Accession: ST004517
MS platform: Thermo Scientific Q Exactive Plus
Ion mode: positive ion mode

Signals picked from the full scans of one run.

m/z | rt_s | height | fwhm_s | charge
317.660 | 800 | 5.5e5 | 4 | -
468.353 | 800 | 2.3e6 | 4 | 1
580.416 | 800 | 8.9e5 | 5 | 2
410.311 | 800 | 7.9e5 | 2 | -
454.337 | 800 | 5.7e5 | 4 | -
424.327 | 801 | 4.0e6 | 3 | 1
638.187 | 801 | 3.8e6 | 2 | 1
621.160 | 801 | 2.3e6 | 2 | 1
498.283 | 801 | 2.1e6 | 4 | 1
104.107 | 801 | 1.2e6 | 5 | -
455.352 | 801 | 1.2e6 | 3 | 1
437.341 | 801 | 1.0e6 | 2 | -
480.308 | 801 | 1.0e6 | 3 | -
366.285 | 801 | 8.4e5 | 3 | -
429.282 | 801 | 6.6e5 | 2 | -
814.556 | 801 | 5.4e5 | 3 | -
322.259 | 801 | 5.2e5 | 3 | -
380.301 | 802 | 3.3e6 | 3 | 1
329.269 | 802 | 2.2e6 | 3 | -
311.258 | 802 | 1.1e6 | 2 | -
363.274 | 802 | 1.0e6 | 3 | -
558.403 | 802 | 1.0e6 | 5 | 2
643.142 | 802 | 8.3e5 | 4 | -
385.256 | 802 | 8.0e5 | 2 | -
336.274 | 802 | 6.7e5 | 3 | 1
346.295 | 802 | 6.6e5 | 2 | -
351.250 | 802 | 5.5e5 | 3 | -
353.269 | 803 | 3.3e6 | 7 | 1
358.368 | 803 | 6.9e5 | 5 | -
522.355 | 804 | 3.1e6 | 4 | 1
393.261 | 804 | 2.0e6 | 5 | 1
297.243 | 804 | 1.0e6 | 4 | 1
536.389 | 804 | 9.7e5 | 6 | 2
299.128 | 804 | 1.3e6 | 3 | -
514.376 | 804 | 1.0e6 | 6 | 2
471.340 | 804 | 8.5e5 | 2 | 2
357.300 | 805 | 4.4e6 | 3 | 1
698.432 | 805 | 4.3e6 | 3 | 1
703.387 | 805 | 3.8e6 | 3 | 1
368.166 | 805 | 1.3e6 | 3 | -
